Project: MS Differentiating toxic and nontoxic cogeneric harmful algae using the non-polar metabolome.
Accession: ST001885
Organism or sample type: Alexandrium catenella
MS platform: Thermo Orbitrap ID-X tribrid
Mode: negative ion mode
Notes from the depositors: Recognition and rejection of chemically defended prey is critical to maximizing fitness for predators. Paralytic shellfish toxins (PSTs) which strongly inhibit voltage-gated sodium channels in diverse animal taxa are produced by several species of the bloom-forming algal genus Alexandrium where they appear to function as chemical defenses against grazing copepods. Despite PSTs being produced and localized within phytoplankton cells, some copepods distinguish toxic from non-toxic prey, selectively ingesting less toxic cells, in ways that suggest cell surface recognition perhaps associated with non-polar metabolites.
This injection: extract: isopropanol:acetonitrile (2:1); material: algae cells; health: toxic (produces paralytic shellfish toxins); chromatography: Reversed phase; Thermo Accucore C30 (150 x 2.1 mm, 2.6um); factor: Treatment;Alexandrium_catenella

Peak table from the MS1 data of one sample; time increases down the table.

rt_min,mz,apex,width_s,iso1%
3.07,250.995,1.1e5,17,-
3.07,1541.037,9.6e4,2,-
3.07,785.485,8.4e4,4,-
3.08,816.499,5.1e5,4,-
3.08,1212.917,1.7e5,11,-
3.08,668.466,1.5e5,3,-
3.08,982.663,1.1e5,9,-
3.08,619.310,1.0e5,4,-
3.08,842.564,9.2e4,3,-
3.08,368.999,8.5e4,12,-
3.08,583.038,8.4e4,22,-
3.09,816.481,4.1e5,3,41
3.09,704.496,3.4e5,4,37
3.09,792.473,2.6e5,3,54
3.09,648.484,2.6e5,3,31
3.09,814.530,1.9e5,3,55
3.09,764.436,1.8e5,4,-
3.09,502.355,1.4e5,4,46
3.09,405.017,1.4e5,16,-
3.09,1448.089,1.3e5,2,-
3.09,226.995,1.3e5,11,-
3.09,1062.926,1.3e5,14,-
3.09,663.448,1.2e5,8,-
3.09,736.514,1.1e5,3,-
3.09,323.013,1.0e5,5,-
3.09,242.987,8.6e4,10,-
3.09,218.989,8.4e4,3,-
3.09,1362.906,8.2e4,11,-
3.10,283.265,2.7e5,3,-
3.10,1578.130,1.5e5,3,70
3.10,465.018,1.1e5,9,-
3.10,1687.092,9.8e4,4,90
3.10,479.091,9.0e4,7,-
3.10,619.020,8.9e4,13,-
3.10,631.040,8.4e4,6,-
3.10,351.008,8.4e4,12,-
3.11,760.454,3.3e5,4,37
3.11,858.501,2.8e5,4,54
3.11,1400.975,2.3e5,4,89
3.11,461.307,1.4e5,4,-
3.11,387.026,1.3e5,6,-
3.11,565.047,1.1e5,5,-
3.11,969.524,1.0e5,5,92
3.11,703.456,9.7e4,6,-
3.11,848.501,9.6e4,4,-
3.11,1593.014,8.3e4,3,-
3.12,471.400,3.7e5,5,32
3.12,1253.773,3.0e5,4,79
3.12,896.517,2.7e5,3,45
3.12,744.460,1.5e5,4,24
3.12,941.505,1.4e5,3,-
3.12,674.429,1.0e5,3,-
3.12,1587.061,9.8e4,2,153
3.12,213.015,8.2e4,3,-
3.13,788.486,2.4e5,4,-
3.13,644.474,1.8e5,4,-
3.13,750.514,1.6e5,3,-
3.13,866.556,1.4e5,4,71
3.13,1045.591,1.2e5,3,76
3.13,685.443,1.2e5,3,-
3.13,959.496,1.1e5,3,-
3.13,776.486,1.1e5,4,-
3.13,795.506,1.1e5,5,-
3.13,451.039,1.0e5,15,-
3.13,655.421,1.0e5,3,-
3.13,867.507,9.7e4,4,-
3.13,973.511,9.6e4,3,-
3.14,853.511,2.5e5,4,63
3.14,944.572,1.5e5,6,59
3.14,419.032,1.3e5,13,-
3.14,708.542,1.1e5,4,-
3.14,337.029,1.1e5,6,-
3.14,847.497,1.0e5,6,-
3.14,527.016,8.6e4,8,-
3.15,1609.996,1.9e5,3,91
3.15,700.492,1.7e5,5,-
3.15,455.354,1.7e5,4,-
3.15,846.504,1.1e5,5,47
3.15,933.499,1.1e5,4,53
3.15,745.626,8.0e4,3,-
3.16,1559.980,2.8e5,3,90
3.16,696.542,2.8e5,5,43
3.16,940.533,2.4e5,4,41
3.16,541.370,2.3e5,4,37
3.16,1413.695,1.4e5,4,77
3.16,598.432,1.0e5,4,-
3.16,180.989,8.6e4,11,-
3.16,920.647,8.3e4,4,-
3.17,1055.596,3.8e5,4,66
3.17,1253.825,3.2e5,3,89
3.17,789.495,2.2e5,4,-
3.17,293.176,2.0e5,5,-
3.17,861.548,2.0e5,4,51
3.17,427.391,1.6e5,3,-
3.17,881.470,1.5e5,3,73
3.17,741.471,1.5e5,3,-
3.17,877.513,1.2e5,4,-
3.17,609.390,1.1e5,4,-
3.17,577.031,9.4e4,4,-
3.18,955.564,3.4e5,3,52
3.18,879.503,3.2e5,4,48
3.18,299.099,3.0e5,4,-
3.18,985.519,2.7e5,2,50
3.18,680.511,2.6e5,3,46
3.18,673.468,2.1e5,8,53
3.18,639.382,1.9e5,3,37
3.18,950.529,1.7e5,3,46
3.18,769.464,1.6e5,4,39
3.18,1117.617,1.2e5,4,67
3.18,603.405,1.2e5,3,-
3.18,686.477,1.1e5,4,-
3.18,597.427,1.0e5,6,-
3.18,231.932,1.0e5,3,-
3.18,1577.957,9.5e4,2,-
3.18,776.553,8.9e4,3,-
3.18,367.003,8.8e4,4,-
3.18,831.455,4.7e5,3,51
3.18,635.464,3.5e5,3,32
3.18,863.499,3.0e5,5,48
3.18,485.433,2.5e5,4,50
3.18,711.505,2.2e5,4,26
3.18,666.495,2.0e5,4,-
3.18,1009.588,1.9e5,3,60
3.18,1527.942,1.6e5,2,71
3.18,345.104,1.5e5,4,-
3.18,577.483,1.3e5,3,-
3.18,887.532,1.1e5,4,68
3.18,662.500,1.1e5,4,-
3.19,1143.633,4.6e5,4,57
3.19,807.482,2.3e5,3,-
3.19,204.989,1.2e5,4,-
3.19,413.005,9.0e4,5,-
3.19,601.029,9.0e4,8,-
3.19,665.463,8.9e4,4,-
3.19,914.579,8.4e4,3,78
3.19,732.459,8.4e4,2,-
3.19,874.605,8.4e4,16,-
3.20,877.216,4.5e5,4,61
3.20,574.451,3.0e5,3,38
3.20,1635.064,2.8e5,3,98
3.20,885.498,2.3e5,3,70
3.20,1521.009,1.1e5,2,-
3.21,1689.109,2.2e5,3,90
3.21,856.559,9.3e4,3,-
3.22,685.443,1.3e5,3,-
3.22,857.557,9.6e4,3,-
3.22,1857.185,8.5e4,3,64
3.23,906.567,5.2e5,4,65
3.23,1065.271,2.3e5,5,48
3.23,857.569,1.1e5,4,-
3.24,459.327,5.4e5,4,38
3.24,505.333,2.9e5,4,36
3.24,856.567,1.1e5,5,-
3.24,1803.160,9.4e4,2,140
3.24,565.520,8.1e4,4,-
3.25,772.558,2.3e5,3,35
3.25,1490.076,1.9e5,3,88
3.25,837.516,1.3e5,4,70
3.26,625.516,2.8e5,7,54
3.26,833.553,1.4e5,7,64
3.26,757.532,1.2e5,7,-
3.26,819.538,9.5e4,3,60
3.27,1390.043,2.3e5,4,99
3.27,818.496,1.1e5,4,-
3.27,772.491,9.8e4,5,-
3.27,1566.968,8.7e4,21,-
3.28,823.245,1.2e5,5,-
3.29,644.474,5.5e5,5,40
3.29,809.963,1.3e5,5,-
3.29,756.534,1.1e5,4,-
3.29,1639.094,8.5e4,4,-
3.29,1488.099,1.1e5,4,71
3.29,609.427,1.1e5,7,46
3.29,1578.102,9.8e4,3,78
3.30,743.510,9.8e4,6,-
3.31,790.548,3.9e5,6,52
3.31,756.542,2.5e5,6,68
3.31,173.436,1.5e5,8,-
3.31,760.558,1.1e5,7,59
3.31,688.456,8.7e4,7,-
3.31,1422.994,8.3e4,3,138
3.32,849.548,1.6e5,5,57
3.32,1656.118,1.4e5,6,85
3.32,1561.049,1.3e5,4,121
3.32,756.527,1.3e5,7,-
3.32,930.542,1.2e5,4,61
3.32,695.434,9.6e4,3,-
3.33,1694.128,1.5e5,3,92
3.33,623.464,1.5e5,8,38
3.33,803.544,1.4e5,5,53
3.34,641.418,9.7e4,11,-
3.34,634.505,8.4e4,4,-
3.34,537.018,8.3e4,25,-
3.35,767.495,4.4e5,4,49
3.35,646.490,4.4e5,4,42
3.35,226.995,1.2e5,7,-
3.35,473.005,8.9e4,10,-
3.36,717.471,5.2e5,5,-
3.36,625.422,3.7e5,5,47
3.36,843.527,3.4e5,4,62
